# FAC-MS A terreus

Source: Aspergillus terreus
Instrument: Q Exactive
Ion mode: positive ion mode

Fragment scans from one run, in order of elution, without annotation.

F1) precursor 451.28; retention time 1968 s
[225.0660, 100%];[196.0607, 66%];[210.0763, 14%];[228.0868, 3%];[72.0816, 2%];[235.1078, 2%];[136.0759, 1%];[207.1132, 1%];[235.1444, 1%];[146.0237, 1%];[263.1394, 1%]

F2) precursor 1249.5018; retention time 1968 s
[279.1344, 100%];[471.1563, 84%];[167.0818, 14%];[454.1986, 14%];[282.1127, 12%];[472.1593, 11%];[792.3240, 11%];[351.0970, 8%];[280.1381, 7%];[542.1931, 7%];[136.0759, 4%];[162.0552, 4%];[233.0921, 4%];[195.0766, 4%];[277.1185, 3%];[820.3245, 3%];[325.1188, 3%];[308.0926, 3%];[383.1600, 2%];[245.1288, 2%];[225.0664, 2%];[305.1501, 2%]

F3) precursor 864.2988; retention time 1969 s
[225.0661, 100%];[196.0607, 73%];[228.0869, 16%];[210.0763, 14%];[226.0696, 9%];[203.0339, 4%];[366.1230, 3%];[197.0641, 2%];[334.1761, 2%];[363.1220, 2%];[279.1342, 2%];[364.1265, 2%];[72.0816, 1%]

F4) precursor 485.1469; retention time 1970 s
[249.0661, 100%];[380.1031, 49%];[250.0696, 10%];[105.0340, 8%];[381.1061, 7%];[266.0927, 7%];[352.1080, 7%];[269.1287, 5%];[106.0503, 4%];[146.0236, 4%];[60.0453, 3%];[120.0447, 3%];[233.0711, 2%];[264.0772, 2%];[413.3067, 2%];[362.0927, 1%]

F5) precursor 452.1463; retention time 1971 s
[225.0660, 100%];[196.0606, 71%];[210.0762, 12%];[226.0694, 6%];[228.0868, 4%];[197.0640, 3%];[106.0292, 1%];[146.0237, 1%]

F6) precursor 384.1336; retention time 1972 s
[366.1234, 100%];[249.0661, 96%];[323.1178, 29%];[278.0927, 28%];[261.0661, 18%];[367.1269, 12%];[250.0695, 7%];[384.1341, 3%];[324.1211, 3%];[107.0496, 3%];[279.0960, 2%];[147.0555, 2%];[136.0758, 2%];[262.0699, 2%];[233.0712, 2%];[132.0446, 1%];[91.0549, 1%];[118.0654, 1%];[120.0447, 1%]

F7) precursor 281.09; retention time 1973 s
[281.0924, 100%];[249.0661, 79%];[149.0235, 47%];[150.0268, 47%];[120.0447, 36%];[134.0966, 18%];[250.0696, 8%];[57.0708, 6%];[151.0274, 5%];[160.0758, 4%];[148.0394, 3%];[58.0741, 2%];[197.0811, 2%];[101.0602, 2%];[163.0755, 1%];[131.0495, 1%];[91.0549, 1%];[121.0480, 1%];[222.0913, 1%];[95.0861, 1%];[189.0661, 1%];[263.0818, 1%]

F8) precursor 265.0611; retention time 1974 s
[265.0609, 100%];[249.0660, 75%];[225.0660, 20%];[88.0763, 16%];[146.0238, 15%];[121.0651, 3%];[149.0598, 3%];[177.0911, 2%];[225.0421, 2%];[95.0861, 2%];[107.0499, 2%];[205.0863, 2%];[248.0822, 2%];[70.0660, 2%];[109.1018, 1%];[247.1698, 1%];[149.0235, 1%];[81.0707, 1%];[167.0704, 1%];[93.0706, 1%];[59.0501, 1%];[189.0911, 1%]

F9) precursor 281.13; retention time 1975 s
[249.0662, 100%];[281.1282, 39%];[149.0236, 22%];[150.0269, 22%];[120.0448, 21%];[134.0967, 13%];[250.0697, 10%];[57.0708, 3%];[148.0395, 3%];[151.0274, 3%];[160.0761, 2%];[58.0741, 1%];[197.0811, 1%];[66.0874, 1%]

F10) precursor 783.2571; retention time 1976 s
[265.0609, 100%];[366.1237, 56%];[249.0660, 14%];[278.0927, 14%];[384.1344, 10%];[323.1182, 8%];[266.0645, 6%];[367.1272, 5%];[136.0760, 3%];[261.0667, 2%];[225.0661, 2%];[198.1280, 2%];[196.0604, 1%];[146.0242, 1%]

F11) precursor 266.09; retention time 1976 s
[249.0660, 100%];[266.0925, 44%];[225.0660, 28%];[146.0238, 9%];[250.0697, 9%];[248.0818, 4%];[98.9847, 4%];[226.0696, 2%];[95.0862, 2%];[147.0274, 2%];[81.0706, 1%];[120.0450, 1%];[121.0654, 1%];[121.1018, 1%];[123.0810, 1%];[238.0974, 1%];[88.0765, 1%];[149.0602, 1%]

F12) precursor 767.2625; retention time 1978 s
[366.1236, 100%];[249.0661, 28%];[278.0927, 26%];[384.1345, 17%];[323.1177, 16%];[367.1268, 14%];[261.0663, 7%];[198.1283, 6%];[265.0612, 3%];[385.1383, 2%];[324.1203, 2%];[225.0660, 2%];[279.0961, 2%];[250.0700, 2%];[203.0341, 1%];[130.0655, 1%];[136.0759, 1%]

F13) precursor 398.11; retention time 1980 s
[121.0287, 100%];[249.0660, 23%];[105.0340, 19%];[150.0551, 18%];[278.0927, 12%];[398.1141, 9%];[233.0711, 6%];[276.0768, 5%];[122.0320, 5%];[122.0604, 4%];[250.0695, 3%];[107.0496, 3%];[261.0660, 2%];[380.1036, 2%];[213.0869, 2%];[173.0964, 2%];[103.0394, 2%];[337.1422, 2%];[234.0750, 2%];[277.0800, 2%];[364.1539, 1%];[106.0373, 1%]

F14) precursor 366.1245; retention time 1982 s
[249.0660, 100%];[366.1236, 52%];[323.1178, 11%];[250.0695, 7%];[121.0288, 4%];[198.1280, 3%];[88.0763, 2%];[91.0548, 2%];[214.1229, 2%];[69.0706, 2%];[121.1016, 1%];[97.0653, 1%]

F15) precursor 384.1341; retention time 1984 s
[367.1269, 100%];[250.0697, 76%];[249.0663, 41%];[368.1302, 37%];[324.1214, 30%];[279.0963, 21%];[251.0726, 15%];[262.0697, 15%];[278.0928, 9%];[325.1247, 9%];[261.0662, 7%];[280.0992, 4%];[323.1180, 3%];[366.1234, 3%];[263.0717, 3%];[107.0497, 3%];[369.1334, 2%];[147.0555, 2%];[136.0761, 2%];[148.0587, 2%];[91.0549, 1%];[248.1400, 1%]

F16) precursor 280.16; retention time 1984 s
[249.0660, 100%];[149.0235, 44%];[150.0269, 9%];[57.0708, 4%];[120.0448, 3%];[134.0967, 2%]

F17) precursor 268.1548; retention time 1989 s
[173.0965, 100%];[233.1176, 60%];[131.0495, 38%];[98.9848, 14%];[250.0700, 9%];[191.0707, 7%];[174.0998, 5%];[234.1211, 4%];[123.0809, 3%];[191.1069, 3%];[251.0716, 3%];[121.1016, 2%];[95.0862, 2%];[109.0653, 2%];[149.0237, 1%];[109.1016, 1%];[83.0499, 1%];[123.1172, 1%];[107.0861, 1%];[59.0501, 1%];[169.0862, 1%];[105.0340, 1%]

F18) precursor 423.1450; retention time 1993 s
[173.0964, 100%];[317.1174, 21%];[203.0341, 20%];[155.0857, 15%];[225.0662, 15%];[131.0494, 14%];[345.1119, 11%];[329.1170, 10%];[174.0996, 9%];[335.1275, 8%];[121.0288, 8%];[301.1225, 6%];[289.1224, 6%];[363.1227, 5%];[187.0757, 5%];[159.0443, 4%];[175.0392, 4%];[318.1216, 4%];[219.0290, 4%];[217.0499, 4%];[226.0697, 3%];[311.1070, 3%]

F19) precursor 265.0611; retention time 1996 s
[265.0611, 100%];[249.0662, 44%];[88.0764, 17%];[146.0239, 16%];[225.0661, 4%];[177.0914, 2%];[248.0819, 2%];[95.0862, 2%];[149.0599, 2%];[246.1128, 1%];[205.0861, 1%];[149.0235, 1%];[121.0651, 1%];[247.1701, 1%];[139.0757, 1%];[101.0602, 1%];[70.0660, 1%];[89.0797, 1%];[164.0344, 1%];[159.1171, 1%];[109.1016, 1%];[225.0436, 1%]

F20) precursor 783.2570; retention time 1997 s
[265.0610, 100%];[366.1235, 53%];[278.0928, 15%];[249.0661, 14%];[384.1344, 13%];[367.1270, 7%];[323.1180, 7%];[266.0646, 6%];[261.0661, 4%];[198.1278, 3%];[136.0759, 3%];[382.1192, 2%];[173.0962, 2%];[121.0288, 2%];[363.1231, 2%];[203.0342, 2%];[225.0661, 1%]

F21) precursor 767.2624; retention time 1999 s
[366.1237, 100%];[249.0661, 27%];[278.0927, 25%];[384.1346, 21%];[323.1178, 15%];[367.1266, 14%];[261.0661, 7%];[385.1379, 3%];[279.0966, 2%];[136.0761, 2%];[324.1216, 1%];[250.0696, 1%];[107.0496, 1%]

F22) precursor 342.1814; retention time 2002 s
[198.1277, 100%];[130.0652, 51%];[286.1184, 27%];[69.0706, 24%];[170.0600, 20%];[238.1226, 8%];[274.1185, 8%];[182.0601, 7%];[199.1311, 7%];[144.0808, 4%];[225.1597, 3%];[160.0756, 2%];[258.1238, 2%];[241.0970, 2%];[215.0817, 2%];[131.0686, 2%];[147.0917, 2%];[163.0753, 2%];[287.1221, 2%];[143.0731, 2%];[132.0810, 2%];[142.0650, 1%]

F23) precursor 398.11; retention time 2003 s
[121.0287, 100%];[105.0340, 33%];[249.0660, 24%];[150.0551, 20%];[398.1140, 14%];[278.0926, 12%];[202.0501, 11%];[233.0711, 7%];[276.0769, 6%];[265.0610, 6%];[159.0441, 4%];[134.0603, 4%];[122.0603, 3%];[122.0320, 3%];[380.1022, 3%];[191.1066, 3%];[337.1430, 2%];[106.0374, 2%];[203.0532, 2%];[107.0496, 2%];[261.0660, 2%];[250.0694, 2%]

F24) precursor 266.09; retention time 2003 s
[249.0661, 100%];[266.0927, 45%];[225.0661, 13%];[250.0695, 9%];[98.9847, 4%];[248.0822, 3%];[146.0237, 2%];[226.0694, 1%];[120.0448, 1%];[123.0807, 1%];[88.0763, 1%];[238.0978, 1%]

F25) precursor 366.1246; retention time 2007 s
[249.0662, 100%];[366.1240, 62%];[323.1182, 11%];[248.0822, 8%];[250.0696, 8%];[159.0443, 3%];[121.0288, 3%];[91.0549, 3%];[338.1292, 2%];[88.0764, 2%];[291.0956, 2%];[131.0495, 2%];[69.0707, 2%];[319.1320, 2%];[324.1213, 1%];[309.0760, 1%];[320.1388, 1%];[118.0656, 1%];[97.0654, 1%];[281.0809, 1%]

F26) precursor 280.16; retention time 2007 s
[149.0235, 100%];[249.0661, 44%];[150.0269, 21%];[57.0708, 8%];[120.0812, 2%];[58.0741, 1%]

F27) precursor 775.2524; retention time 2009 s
[225.0661, 100%];[366.1239, 49%];[278.0927, 16%];[384.1341, 13%];[249.0665, 12%];[367.1271, 9%];[226.0695, 8%];[323.1176, 5%];[136.0396, 4%];[168.0657, 4%];[261.0663, 2%];[385.1392, 2%];[298.1547, 1%];[324.1219, 1%]

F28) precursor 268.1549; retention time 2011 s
[191.1069, 100%];[173.0964, 58%];[233.1175, 25%];[98.9847, 10%];[251.1282, 10%];[131.0494, 9%];[192.1103, 7%];[179.0706, 5%];[250.0697, 5%];[174.0997, 4%];[123.0808, 3%];[219.1018, 2%];[95.0862, 2%];[234.1210, 2%];[109.0653, 2%];[81.0706, 2%];[251.0721, 1%];[191.0706, 1%];[109.1017, 1%];[226.0697, 1%];[135.1172, 1%];[169.0862, 1%]

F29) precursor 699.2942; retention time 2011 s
[298.1552, 100%];[242.0926, 41%];[366.1238, 23%];[86.0607, 16%];[278.0926, 14%];[266.1293, 14%];[229.0850, 13%];[239.1178, 13%];[210.0664, 11%];[228.0770, 11%];[230.0928, 10%];[299.1593, 9%];[384.1339, 7%];[249.0662, 7%];[260.1031, 7%];[201.1151, 5%];[200.1311, 4%];[367.1281, 4%];[316.1654, 4%];[69.0707, 4%];[243.0968, 2%];[281.1524, 2%]

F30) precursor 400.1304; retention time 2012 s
[265.0612, 100%];[105.0341, 15%];[382.1194, 12%];[249.0664, 10%];[266.0647, 10%];[132.0811, 6%];[366.1239, 6%];[159.0445, 5%];[133.0845, 4%];[293.1123, 4%];[309.1491, 4%];[324.1215, 4%];[249.0916, 3%];[278.0933, 3%];[384.1348, 3%];[134.0605, 3%];[381.1433, 3%];[303.1388, 2%];[121.0289, 2%];[91.0550, 2%];[205.0500, 2%];[146.0239, 2%]

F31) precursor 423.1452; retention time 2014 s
[173.0964, 100%];[225.0663, 23%];[317.1173, 23%];[203.0341, 19%];[155.0857, 16%];[131.0495, 14%];[345.1119, 13%];[329.1172, 11%];[105.0340, 11%];[363.1222, 9%];[335.1284, 8%];[121.0288, 8%];[174.0998, 7%];[301.1223, 7%];[159.0443, 6%];[249.0664, 6%];[175.0388, 5%];[187.0758, 5%];[289.1227, 5%];[226.0699, 5%];[347.1281, 5%];[198.1283, 4%]

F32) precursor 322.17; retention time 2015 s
[304.1545, 100%];[260.1283, 23%];[157.0497, 18%];[205.0862, 13%];[286.1439, 10%];[305.1582, 9%];[248.1284, 8%];[276.1596, 7%];[260.1646, 5%];[222.1127, 4%];[207.1020, 3%];[223.0967, 3%];[249.0658, 2%];[261.1325, 2%];[115.0393, 2%];[100.0763, 2%];[129.0180, 1%];[206.0893, 1%];[234.1121, 1%];[97.0650, 1%];[287.1474, 1%];[203.0911, 1%]

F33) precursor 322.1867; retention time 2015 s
[304.1547, 100%];[260.1285, 23%];[205.0863, 14%];[157.0498, 14%];[305.1582, 12%];[286.1442, 10%];[248.1284, 9%];[276.1598, 7%];[260.1651, 5%];[222.1129, 5%];[261.1323, 3%];[207.1020, 3%];[223.0966, 3%];[234.1129, 2%];[249.0663, 2%];[115.0387, 2%];[100.0762, 1%];[287.1475, 1%];[82.0654, 1%];[129.0180, 1%]

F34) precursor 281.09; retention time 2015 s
[281.0925, 100%];[249.0662, 82%];[150.0270, 46%];[149.0236, 42%];[250.0697, 7%];[57.0708, 5%];[151.0275, 5%];[58.0742, 3%];[123.0810, 1%];[66.0874, 1%];[101.0604, 1%];[120.0813, 1%];[163.0755, 1%];[59.0500, 1%];[105.0341, 1%]

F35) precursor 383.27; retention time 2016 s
[278.0927, 100%];[366.1237, 79%];[249.0662, 61%];[323.1180, 19%];[261.0663, 13%];[238.0978, 5%];[250.0978, 4%];[248.0821, 3%];[161.1076, 3%];[235.0870, 3%];[136.0760, 2%];[107.0497, 2%];[147.0555, 1%];[233.0712, 1%];[132.0446, 1%]

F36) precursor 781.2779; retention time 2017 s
[278.0925, 100%];[366.1234, 35%];[384.1342, 22%];[380.1393, 22%];[132.0809, 16%];[292.1080, 15%];[323.1175, 13%];[249.0657, 8%];[279.0960, 7%];[398.1499, 5%];[238.0974, 4%];[367.1273, 4%];[381.1427, 3%];[261.0661, 3%];[91.0548, 3%];[385.1378, 3%];[146.0602, 2%];[225.0659, 2%];[324.1210, 2%];[210.0762, 2%];[235.0865, 1%];[293.1115, 1%]

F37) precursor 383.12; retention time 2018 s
[278.0924, 100%];[366.1232, 62%];[249.0660, 46%];[323.1178, 14%];[261.0660, 10%];[238.0977, 6%];[250.0976, 5%];[161.1074, 4%];[248.0821, 3%];[235.0868, 3%];[107.0496, 2%];[136.0758, 2%];[105.0340, 1%];[264.0769, 1%];[233.0712, 1%];[147.0554, 1%];[338.1287, 1%]

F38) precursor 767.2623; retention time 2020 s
[278.0927, 100%];[366.1237, 32%];[384.1346, 21%];[249.0662, 9%];[279.0962, 8%];[323.1180, 5%];[238.0978, 4%];[367.1273, 4%];[385.1382, 3%];[261.0663, 2%];[250.0976, 1%]

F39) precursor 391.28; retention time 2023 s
[225.0660, 100%];[149.0235, 43%];[226.0694, 36%];[120.0811, 4%];[106.0292, 3%];[136.0395, 3%];[71.0863, 2%];[227.0722, 2%];[150.0269, 2%];[166.0865, 2%];[57.0708, 1%];[225.1018, 1%];[289.1223, 1%];[167.0340, 1%];[121.0844, 1%];[146.0237, 1%]

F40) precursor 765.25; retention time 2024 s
[322.1648, 100%];[278.0925, 73%];[304.1546, 69%];[366.1234, 44%];[323.1674, 18%];[384.1346, 16%];[225.0666, 14%];[305.1581, 13%];[249.0662, 12%];[210.0764, 10%];[380.1398, 9%];[323.1182, 8%];[367.1267, 6%];[279.0967, 5%];[132.0812, 4%];[292.1076, 4%];[245.0833, 3%];[261.0662, 3%];[72.0816, 3%];[298.1556, 3%];[382.1202, 3%];[380.2662, 3%]

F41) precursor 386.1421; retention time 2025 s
[279.0959, 100%];[367.1269, 46%];[278.0927, 42%];[250.0696, 29%];[280.0989, 21%];[368.1299, 15%];[249.0661, 15%];[324.1212, 11%];[262.0695, 6%];[251.0725, 5%];[251.1012, 5%];[239.1013, 5%];[238.0977, 3%];[249.0853, 3%];[236.0902, 3%];[325.1245, 3%];[261.0659, 3%];[248.0818, 2%];[265.0805, 2%];[386.1411, 2%];[339.1323, 1%];[235.0876, 1%]

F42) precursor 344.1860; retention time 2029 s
[173.0964, 100%];[107.0497, 77%];[291.1382, 18%];[191.1069, 6%];[174.0997, 6%];[131.0494, 6%];[309.1487, 6%];[249.0915, 4%];[215.1070, 3%];[108.0530, 2%];[155.0856, 2%];[203.1069, 2%];[59.0500, 2%];[292.1417, 2%];[103.0759, 2%];[101.0240, 2%];[149.0600, 2%];[173.0600, 1%];[163.0754, 1%];[200.1075, 1%]

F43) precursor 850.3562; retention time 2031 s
[278.0926, 100%];[210.0763, 83%];[366.1237, 76%];[384.1344, 35%];[225.0661, 28%];[249.0661, 17%];[196.0607, 15%];[211.0799, 12%];[323.1175, 11%];[279.0960, 10%];[367.1271, 8%];[226.0697, 5%];[261.0658, 5%];[385.1379, 4%];[238.0980, 4%];[380.1410, 3%];[292.1085, 3%];[120.0447, 3%];[197.0643, 3%];[228.0869, 3%];[279.1131, 2%];[242.1026, 2%]

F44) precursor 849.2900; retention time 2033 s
[210.0763, 100%];[278.0927, 42%];[225.0661, 31%];[366.1240, 30%];[196.0607, 15%];[384.1343, 15%];[249.0661, 7%];[323.1177, 6%];[211.0798, 5%];[380.1402, 4%];[120.0446, 3%];[292.1086, 3%];[132.0811, 3%];[242.1025, 3%];[434.1351, 3%];[226.0694, 3%];[398.1501, 3%];[261.0660, 2%];[228.0870, 2%];[382.1185, 2%]

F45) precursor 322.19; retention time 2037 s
[304.1548, 100%];[260.1286, 25%];[205.0864, 14%];[305.1582, 11%];[286.1443, 11%];[248.1286, 9%];[276.1598, 7%];[157.0498, 7%];[260.1647, 5%];[222.1129, 4%];[207.1020, 3%];[223.0969, 3%];[234.1129, 2%];[261.1319, 2%];[100.0757, 2%];[287.1483, 1%];[277.1629, 1%];[267.1368, 1%];[179.1069, 1%];[206.0892, 1%]

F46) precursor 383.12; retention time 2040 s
[366.1236, 100%];[249.0661, 79%];[278.0927, 75%];[323.1181, 24%];[261.0663, 15%];[238.0979, 3%];[250.0977, 3%];[105.0340, 3%];[147.0555, 2%];[107.0497, 2%];[235.0870, 2%];[248.0825, 2%];[136.0760, 2%];[233.0713, 1%];[132.0447, 1%];[161.1076, 1%];[118.0656, 1%];[120.0448, 1%];[134.0603, 1%]

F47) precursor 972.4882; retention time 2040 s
[366.1238, 100%];[278.0930, 34%];[384.1348, 28%];[249.0663, 18%];[323.1181, 14%];[367.1274, 9%];[288.1962, 9%];[261.0661, 4%];[385.1374, 3%];[72.0816, 2%];[279.0968, 2%];[373.2128, 2%];[472.2834, 2%];[270.1854, 2%];[250.0697, 1%];[387.2647, 1%];[355.2026, 1%]

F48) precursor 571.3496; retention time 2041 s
[288.1961, 100%];[72.0816, 41%];[387.2644, 17%];[373.2121, 17%];[148.0759, 16%];[289.1997, 11%];[270.1855, 7%];[129.1026, 7%];[355.2018, 5%];[171.1495, 5%];[345.2176, 4%];[472.2826, 4%];[399.2653, 4%];[300.1951, 4%];[241.1588, 4%];[259.1703, 3%];[157.0974, 3%];[369.2542, 3%];[374.2152, 3%];[415.2603, 3%];[444.2868, 2%];[427.2610, 2%]

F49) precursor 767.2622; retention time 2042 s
[366.1237, 100%];[278.0928, 74%];[249.0663, 27%];[384.1347, 26%];[323.1182, 16%];[367.1271, 12%];[261.0662, 7%];[279.0964, 5%];[385.1382, 3%];[324.1218, 2%];[238.0981, 2%];[250.0697, 2%];[136.0762, 2%]

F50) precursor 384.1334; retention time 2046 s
[366.1234, 100%];[249.0661, 97%];[278.0927, 41%];[323.1178, 26%];[261.0661, 18%];[367.1270, 16%];[250.0697, 9%];[384.1343, 5%];[279.0963, 4%];[324.1214, 4%];[107.0497, 2%];[136.0759, 2%];[147.0555, 2%];[250.0973, 2%];[233.0711, 2%];[262.0701, 2%];[120.0449, 1%];[91.0549, 1%];[238.0974, 1%];[132.0445, 1%];[235.0866, 1%];[118.0655, 1%]

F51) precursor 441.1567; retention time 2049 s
[249.0661, 100%];[149.0600, 27%];[105.0340, 18%];[148.0759, 9%];[250.0695, 8%];[320.1027, 6%];[166.0866, 4%];[276.0773, 3%];[193.0972, 3%];[441.1546, 2%];[131.0495, 2%];[203.0340, 2%];[233.0715, 2%];[248.0819, 2%];[251.0818, 2%];[302.0929, 2%];[150.0633, 2%];[71.0612, 2%];[335.1273, 2%];[173.0964, 2%];[81.0706, 1%];[123.0807, 1%]

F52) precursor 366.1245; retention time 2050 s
[249.0662, 100%];[366.1238, 82%];[248.0822, 23%];[323.1182, 10%];[250.0699, 8%];[338.1292, 6%];[121.0288, 3%];[91.0548, 2%];[159.0444, 2%];[88.0764, 2%];[189.0548, 1%];[161.0599, 1%];[324.1195, 1%];[221.0717, 1%];[264.0771, 1%];[131.0495, 1%]

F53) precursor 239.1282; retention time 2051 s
[163.0755, 100%];[105.0340, 95%];[59.0500, 14%];[164.0788, 6%];[123.0807, 5%];[91.0549, 5%];[106.0373, 3%];[199.1307, 3%];[178.0863, 3%];[89.0603, 2%];[146.0602, 2%];[121.1016, 2%];[95.0497, 2%];[103.0758, 1%];[77.0393, 1%];[133.0860, 1%];[149.0600, 1%];[109.1016, 1%];[163.1112, 1%];[95.0861, 1%];[81.0705, 1%]

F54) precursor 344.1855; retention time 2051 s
[107.0497, 100%];[173.0964, 87%];[191.1069, 67%];[291.1383, 15%];[309.1488, 11%];[255.1019, 8%];[174.0997, 6%];[192.1103, 5%];[131.0494, 4%];[108.0530, 4%];[203.1071, 3%];[185.0964, 3%];[183.0808, 3%];[249.0914, 3%];[149.0600, 3%];[155.0857, 2%];[215.1071, 2%];[237.0913, 2%];[157.0650, 2%];[292.1421, 2%];[197.0966, 1%];[310.1522, 1%]

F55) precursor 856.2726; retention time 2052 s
[366.1237, 100%];[278.0927, 28%];[249.0661, 23%];[384.1346, 20%];[323.1178, 13%];[367.1270, 10%];[261.0663, 5%];[210.0765, 3%];[225.0664, 3%];[385.1379, 3%];[191.1068, 2%];[324.1208, 2%];[136.0759, 2%];[279.0960, 1%]

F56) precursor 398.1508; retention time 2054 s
[132.0811, 100%];[292.1083, 51%];[323.1180, 47%];[380.1396, 42%];[146.0603, 34%];[91.0549, 29%];[261.0663, 19%];[105.0341, 16%];[175.1232, 9%];[265.0611, 9%];[251.0819, 8%];[381.1429, 8%];[249.0662, 7%];[324.1219, 7%];[161.0712, 6%];[293.1117, 6%];[133.0844, 5%];[107.0497, 5%];[233.0713, 4%];[339.1130, 4%];[120.0449, 4%];[134.0604, 3%]

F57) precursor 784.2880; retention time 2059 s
[366.1233, 100%];[278.0926, 27%];[249.0660, 26%];[384.1343, 17%];[323.1177, 15%];[367.1269, 13%];[261.0660, 8%];[385.1377, 2%];[191.1067, 2%];[279.0956, 2%];[250.0695, 2%];[324.1206, 2%];[225.0658, 2%];[136.0757, 1%];[107.0495, 1%];[147.0554, 1%]

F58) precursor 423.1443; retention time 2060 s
[173.0963, 100%];[317.1173, 72%];[423.1422, 47%];[329.1169, 34%];[105.0340, 20%];[345.1118, 19%];[225.0658, 19%];[203.0340, 18%];[175.0869, 16%];[405.1350, 16%];[287.0705, 15%];[166.0501, 15%];[335.1278, 15%];[249.0662, 13%];[318.1216, 11%];[174.0995, 9%];[155.0854, 8%];[301.1229, 8%];[121.0286, 8%];[382.1191, 7%];[131.0494, 6%];[187.0756, 6%]

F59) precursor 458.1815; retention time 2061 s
[329.1171, 100%];[345.1121, 91%];[173.0964, 85%];[317.1173, 69%];[391.1181, 33%];[203.0342, 24%];[335.1277, 22%];[363.1228, 18%];[373.1074, 15%];[287.0706, 15%];[330.1207, 14%];[301.1227, 12%];[346.1155, 11%];[355.0965, 10%];[318.1212, 9%];[319.1333, 8%];[347.1279, 7%];[174.0997, 6%];[217.0498, 6%];[121.0288, 6%];[387.1233, 4%];[392.1213, 4%]

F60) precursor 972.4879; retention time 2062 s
[366.1230, 100%];[384.1344, 29%];[278.0926, 22%];[249.0660, 19%];[323.1179, 13%];[367.1269, 10%];[288.1961, 9%];[261.0661, 5%];[72.0815, 3%];[385.1378, 2%];[373.2119, 2%];[270.1857, 2%];[472.2816, 2%];[355.2015, 1%];[387.2647, 1%];[279.0963, 1%];[250.0695, 1%];[324.1212, 1%]

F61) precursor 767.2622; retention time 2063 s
[366.1233, 100%];[278.0928, 25%];[249.0662, 24%];[384.1347, 17%];[323.1180, 14%];[367.1271, 11%];[261.0662, 6%];[279.0962, 2%];[385.1380, 2%];[250.0697, 2%];[136.0759, 1%];[324.1212, 1%]

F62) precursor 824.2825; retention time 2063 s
[366.1237, 100%];[249.0662, 30%];[278.0927, 23%];[384.1344, 19%];[323.1178, 13%];[367.1270, 9%];[261.0662, 6%];[148.0759, 4%];[105.0340, 4%];[166.0866, 3%];[149.0600, 3%];[380.1028, 2%];[385.1384, 2%];[250.0700, 2%];[266.0924, 2%];[191.1068, 2%];[324.1219, 1%];[136.0759, 1%];[279.0966, 1%];[319.1188, 1%]

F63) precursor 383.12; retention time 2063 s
[366.1230, 100%];[249.0658, 84%];[323.1176, 27%];[278.0924, 26%];[261.0659, 16%];[105.0339, 3%];[107.0495, 2%];[147.0553, 2%];[136.0758, 2%];[233.0711, 1%];[118.0654, 1%];[132.0445, 1%];[120.0446, 1%]
